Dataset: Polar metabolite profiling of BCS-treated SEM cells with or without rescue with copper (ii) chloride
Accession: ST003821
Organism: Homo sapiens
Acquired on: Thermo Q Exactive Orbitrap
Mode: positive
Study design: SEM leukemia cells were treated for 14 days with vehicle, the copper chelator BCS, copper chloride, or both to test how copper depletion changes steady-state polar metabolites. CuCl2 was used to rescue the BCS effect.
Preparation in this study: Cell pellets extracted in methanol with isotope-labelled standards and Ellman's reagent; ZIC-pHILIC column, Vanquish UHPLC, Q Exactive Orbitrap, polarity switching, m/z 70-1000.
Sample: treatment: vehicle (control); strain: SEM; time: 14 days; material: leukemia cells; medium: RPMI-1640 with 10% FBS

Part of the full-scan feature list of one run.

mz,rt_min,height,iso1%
149.023,0.48,2.4e6,-
149.023,0.71,2.4e6,-
237.196,0.81,2.2e6,15
149.023,0.90,2.3e6,-
149.023,1.02,2.4e6,-
766.554,1.70,1.3e6,45
385.272,1.70,8.8e5,28
577.517,1.73,1.0e6,41
904.585,1.75,7.0e6,49
836.535,1.75,3.6e6,60
627.530,1.75,3.4e6,46
838.550,1.75,3.0e6,51
902.389,1.75,2.5e6,54
887.558,1.75,2.0e6,54
902.570,1.75,1.5e6,43
788.537,1.75,1.3e6,44
411.361,1.75,1.2e6,27
605.549,1.75,1.1e6,43
629.546,1.75,1.0e6,41
762.520,1.75,9.9e5,41
918.368,1.75,8.4e5,63
625.515,1.75,8.4e5,37
790.554,1.78,7.1e6,49
538.520,1.78,2.1e6,35
674.280,1.78,1.7e6,35
663.451,1.78,1.5e6,-
885.361,1.78,1.3e6,49
880.582,1.78,1.2e6,62
814.555,1.78,1.1e6,42
680.473,1.78,1.1e6,54
869.366,1.78,1.0e6,-
676.296,1.78,9.2e5,31
391.283,1.80,1.8e7,25
149.023,1.80,7.9e6,11
768.545,1.80,7.3e6,45
752.550,1.80,4.2e6,46
766.529,1.80,3.4e6,45
750.533,1.80,3.4e6,50
84.508,1.80,3.1e6,-
776.550,1.80,3.0e6,50
778.566,1.80,2.2e6,50
748.518,1.80,2.0e6,68
684.196,1.80,1.2e6,-
87.623,1.80,1.2e6,-
882.598,1.80,1.1e6,57
449.336,1.80,1.0e6,26
685.197,1.80,9.1e5,70
654.328,1.80,8.9e5,-
722.506,1.80,8.8e5,47
442.036,1.83,3.3e7,16
832.581,1.83,1.3e7,56
474.008,1.83,7.7e6,18
792.583,1.83,3.6e6,46
724.522,1.83,2.6e6,53
794.561,1.83,2.3e6,46
338.341,1.83,2.2e6,25
818.600,1.83,1.7e6,63
406.998,1.83,1.7e6,-
425.010,1.83,1.4e6,-
446.991,1.83,1.4e6,-
856.576,1.83,1.4e6,62
700.566,1.83,1.2e6,-
858.591,1.83,1.2e6,41
854.561,1.83,1.1e6,65
90.066,1.83,1.1e6,-
105.032,1.83,1.0e6,-
786.594,1.85,7.8e7,50
758.561,1.85,2.7e7,46
810.594,1.85,2.5e7,49
808.579,1.85,2.3e7,48
834.596,1.85,1.7e7,52
784.578,1.85,1.5e7,47
806.563,1.85,1.3e7,53
782.562,1.85,1.2e7,48
812.609,1.85,1.2e7,48
746.565,1.85,1.0e7,43
794.599,1.85,7.0e6,53
814.626,1.85,6.1e6,43
730.534,1.85,4.9e6,50
744.550,1.85,4.1e6,47
780.547,1.85,4.0e6,41
87.399,1.85,3.7e6,-
744.586,1.85,3.6e6,50
768.582,1.85,3.6e6,65
820.616,1.85,3.5e6,59
766.566,1.85,2.4e6,47
770.597,1.85,2.3e6,50
81.394,1.85,2.3e6,-
800.609,1.85,1.9e6,65
716.553,1.85,1.9e6,48
87.510,1.85,1.9e6,14
822.630,1.85,1.8e6,50
798.593,1.85,1.5e6,45
860.608,1.85,1.4e6,57
84.284,1.85,1.3e6,-
796.577,1.85,1.3e6,61
830.564,1.85,1.0e6,48
312.325,1.85,9.9e5,-
87.397,1.85,8.6e5,-
760.577,1.88,1.1e8,47
788.608,1.88,5.7e7,46
732.549,1.88,4.7e7,44
746.602,1.88,8.8e6,43
434.311,1.88,8.7e6,29
706.532,1.88,7.9e6,44
796.614,1.88,6.4e6,53
718.569,1.88,6.0e6,47
774.592,1.88,5.8e6,46
772.577,1.88,5.5e6,48
84.508,1.88,5.2e6,-
772.613,1.88,3.1e6,51
774.629,1.88,2.9e6,46
704.518,1.88,2.6e6,39
756.545,1.88,2.6e6,48
84.620,1.88,2.4e6,-
718.533,1.88,2.1e6,44
690.535,1.88,1.5e6,32
804.548,1.88,1.4e6,75
692.552,1.88,1.3e6,43
87.734,1.88,1.1e6,-
81.505,1.88,9.7e5,-
336.325,1.88,9.0e5,-
393.285,1.90,5.6e7,22
163.075,1.90,4.1e7,11
376.258,1.90,2.4e7,23
343.152,1.90,1.5e7,20
360.179,1.90,7.7e6,22
352.159,1.90,3.5e6,11
401.205,1.90,1.6e6,28
184.073,1.90,1.6e6,-
329.004,1.90,1.6e6,-
720.547,1.90,1.4e6,43
207.174,1.90,1.1e6,-
275.112,1.90,8.5e5,-
149.060,1.92,2.7e8,11
315.122,1.92,8.2e7,19
332.148,1.92,6.8e7,19
118.065,1.92,8.6e6,9
105.033,1.92,7.1e6,7
311.185,1.92,5.9e6,18
327.007,1.92,1.7e6,-
470.067,1.92,1.7e6,26
77.038,1.92,1.5e6,-
279.158,1.92,1.3e6,-
321.241,1.92,9.1e5,-
373.174,1.95,3.5e6,23
205.159,1.95,2.2e6,-
319.225,1.95,1.9e6,32
265.180,1.95,1.8e6,-
284.221,1.95,1.0e6,-
303.231,1.95,9.9e5,-
78.174,1.95,9.4e5,-
530.287,1.95,8.9e5,-
247.169,1.95,8.6e5,-
703.569,1.97,1.9e7,44
260.164,1.97,3.2e6,19
701.552,1.97,1.9e6,49
862.620,1.97,1.6e6,59
171.138,1.97,1.3e6,-
675.537,1.97,1.2e6,59
335.221,1.97,8.7e5,-
239.128,2.00,1.0e7,11
317.210,2.00,1.6e6,-
813.677,2.00,1.5e6,58
358.367,2.00,1.5e6,25
301.215,2.00,1.3e6,20
816.639,2.00,1.3e6,53
333.205,2.00,8.8e5,-
316.211,2.00,8.8e5,-
228.196,2.02,8.4e6,12
264.078,2.02,6.2e6,16
348.063,2.02,3.0e6,15
309.226,2.02,1.4e6,-
378.986,2.02,1.2e6,-
276.159,2.02,9.2e5,-
299.200,2.02,8.7e5,-
217.107,2.05,1.2e6,-
335.105,2.07,1.8e7,15
160.043,2.07,1.5e7,6
176.071,2.07,7.4e6,11
524.371,2.07,3.8e6,26
356.013,2.07,9.7e5,-
357.087,2.07,9.4e5,-
228.123,2.07,8.4e5,-
211.096,2.09,1.3e7,11
251.185,2.09,2.8e6,15
522.355,2.09,1.5e6,26
163.133,2.09,1.5e6,-
250.063,2.09,1.3e6,-
393.158,2.09,8.6e5,-
233.081,2.12,2.4e6,12
496.339,2.12,2.3e6,25
392.169,2.12,2.1e6,24
331.189,2.12,1.4e6,16
137.060,2.14,1.4e6,-
216.196,2.14,9.1e5,-
237.169,2.14,8.6e5,-
226.180,2.17,9.8e6,14
244.190,2.17,6.2e6,12
357.132,2.17,9.7e5,21
476.305,2.17,9.2e5,-
432.279,2.19,1.3e6,21
375.142,2.19,8.8e5,-
459.067,2.22,1.1e7,23
388.253,2.22,1.9e6,-
193.143,2.22,1.8e6,-
236.047,2.22,9.2e5,-
517.120,2.22,8.4e5,-
135.102,2.27,5.7e6,8
206.092,2.27,3.8e6,12
344.226,2.27,1.8e6,18
212.164,2.27,1.2e6,-
222.031,2.29,4.2e6,10
251.175,2.29,1.0e6,-
534.233,2.29,8.6e5,-
167.081,2.32,3.3e6,-
445.051,2.32,3.0e6,20
302.195,2.32,2.0e6,-
300.201,2.32,1.9e6,-
336.064,2.32,1.4e6,-
427.094,2.32,1.4e6,-
283.175,2.32,1.4e6,-
310.248,2.32,9.6e5,-
172.133,2.32,9.1e5,-
239.066,2.34,2.7e7,-
192.159,2.34,1.9e7,10
239.149,2.34,7.3e6,-
256.175,2.34,1.9e6,-
195.076,2.34,1.8e6,-
149.071,2.34,1.2e6,-
245.138,2.34,1.0e6,-
154.050,2.34,1.0e6,-
195.123,2.37,1.3e7,9
137.071,2.37,1.6e6,-
431.035,2.37,1.2e6,-
114.091,2.49,5.6e6,6
139.087,2.52,1.1e6,-
167.081,2.57,5.6e6,8
127.039,2.62,4.7e6,6
256.081,2.62,1.4e6,12
138.091,2.67,2.7e6,8
102.128,2.69,1.2e6,-
168.123,2.72,2.2e6,7
125.071,2.72,1.7e6,6
151.096,2.74,8.0e6,7
171.076,2.74,2.1e6,8
124.063,2.79,1.6e6,5
366.074,2.82,9.4e5,16
155.081,2.84,5.3e6,-
227.066,2.87,9.7e5,9
431.035,2.87,9.2e5,20
197.044,2.89,5.0e6,9
169.097,2.89,3.0e6,9
96.044,2.89,1.5e6,-
265.070,2.89,1.1e6,13
111.055,2.89,1.0e6,-
213.087,2.92,1.5e6,-
118.050,2.94,4.3e6,4
132.066,2.94,1.6e6,-
153.066,2.94,1.0e6,-
155.081,2.97,1.5e7,7
102.055,2.97,6.7e6,4
201.087,2.97,3.2e6,9
417.020,2.97,3.0e6,20
137.071,2.97,1.8e6,7
202.180,2.97,9.9e5,12
74.060,2.97,9.8e5,-
183.076,2.97,8.9e5,-
163.039,2.97,8.9e5,-
84.044,2.99,1.7e6,-
166.097,3.02,1.9e6,-
83.060,3.02,1.3e6,-
123.055,3.07,3.3e6,7
172.060,3.19,2.0e6,8
242.066,3.22,1.1e6,13
166.097,3.24,1.0e7,-
156.065,3.24,9.9e5,-
136.087,3.29,1.6e6,9
166.097,3.37,1.4e7,9
127.039,3.37,3.8e6,-
149.071,3.39,2.2e6,9
141.066,3.42,3.1e6,6
311.073,3.42,1.0e6,16
289.091,3.51,5.4e6,14
127.039,3.51,5.3e6,6
878.871,3.51,3.5e6,33
185.092,3.54,2.7e7,9
101.071,3.54,2.0e7,4
167.081,3.54,2.5e6,9
466.906,3.56,4.5e6,17
125.071,3.56,8.6e5,-
170.081,3.59,6.3e6,9
482.904,3.59,1.1e6,17
152.071,3.59,9.4e5,12
450.932,3.61,1.3e7,17
232.154,3.63,5.3e6,-
873.915,3.63,3.1e6,37
477.949,3.66,8.0e6,18
113.071,3.66,6.1e6,6
127.087,3.66,3.4e6,5
187.060,3.66,1.3e6,12
846.897,3.66,1.2e6,41
213.087,3.66,1.1e6,-
212.095,3.73,1.1e7,8
445.944,3.73,1.3e6,-
445.951,3.73,1.1e6,-
99.055,3.76,2.8e6,5
143.081,3.83,3.8e6,8
231.097,3.83,8.9e5,-
445.976,3.90,1.5e8,18
410.939,3.90,2.5e6,20
257.077,3.93,9.0e6,-
180.087,3.93,1.8e6,-
171.076,3.95,3.4e6,-
172.060,4.02,2.6e6,10
258.080,4.02,1.2e6,-
141.066,4.27,1.0e6,-
155.081,4.34,1.3e6,-
841.941,4.36,1.0e6,-
143.081,4.39,1.1e7,6
129.066,4.41,2.0e6,-
157.097,4.48,2.0e6,-
220.118,4.51,6.3e6,-
117.085,4.51,2.1e6,-
129.066,4.58,5.6e6,6
114.066,4.58,4.1e6,5
148.060,4.65,4.5e6,-
89.996,4.73,1.0e6,-
544.033,4.78,1.0e6,-
148.060,4.80,4.5e6,7
201.087,4.92,2.3e6,-
171.076,5.07,1.2e6,-
88.076,5.14,2.2e6,5
176.113,5.16,3.2e7,-
129.105,5.16,2.0e7,-
166.086,5.16,1.6e7,9
120.081,5.16,8.2e6,6
413.982,5.16,2.9e6,-
175.110,5.16,2.5e6,-
187.108,5.16,1.9e6,-
202.071,5.16,1.7e6,9
414.033,5.16,1.6e6,-
128.101,5.16,1.4e6,-
89.997,5.16,1.3e6,-
173.092,5.36,7.3e6,7
132.102,5.41,2.0e6,-
89.996,5.41,1.5e6,-
86.096,5.48,1.7e6,-
89.996,5.48,1.4e6,-
130.159,5.48,1.2e6,11
192.087,5.55,1.3e6,8
86.096,5.58,3.4e6,-
86.096,5.63,3.8e6,-
528.074,5.65,9.0e5,30
414.004,5.67,3.4e8,18
809.973,5.67,3.4e7,35
89.997,5.67,1.6e6,-
378.967,5.70,4.2e6,17
86.096,5.72,3.7e6,-
86.096,5.84,2.6e6,-
398.975,5.84,1.8e6,17
353.115,5.84,1.7e6,20
141.066,5.84,1.0e6,-
204.123,5.87,1.7e6,11
364.988,5.89,2.9e6,17
217.118,5.89,1.2e6,12
90.055,5.89,8.4e5,-
351.009,5.92,2.9e6,-
301.048,5.92,1.7e6,13
367.004,5.92,1.3e6,15
197.044,5.92,1.3e6,10
203.055,5.92,9.7e5,-
336.023,5.92,8.5e5,-
118.086,5.94,7.0e7,6
139.119,5.94,2.4e7,-
86.096,5.94,1.1e7,-
215.055,5.94,7.3e6,10
337.030,5.94,6.4e6,15
168.011,5.94,4.0e6,8
335.015,5.94,1.0e6,-
158.117,5.94,8.6e5,11
176.139,5.97,9.1e5,-
815.931,6.01,1.4e6,-
132.102,6.06,4.5e7,7
139.119,6.06,3.3e7,0
418.960,6.06,8.1e6,16
86.096,6.09,1.2e7,5
92.110,6.09,7.4e6,-
814.929,6.09,4.0e6,-
138.116,6.09,1.1e6,-
816.927,6.09,9.3e5,36
120.065,6.14,4.6e6,-
90.055,6.16,4.7e6,4
434.934,6.19,2.0e6,-
150.058,6.21,1.5e6,-
120.065,6.23,4.9e6,5
149.023,6.26,2.5e6,-
201.087,6.28,1.1e6,9
156.072,6.33,2.1e7,-
138.049,6.33,6.6e6,-
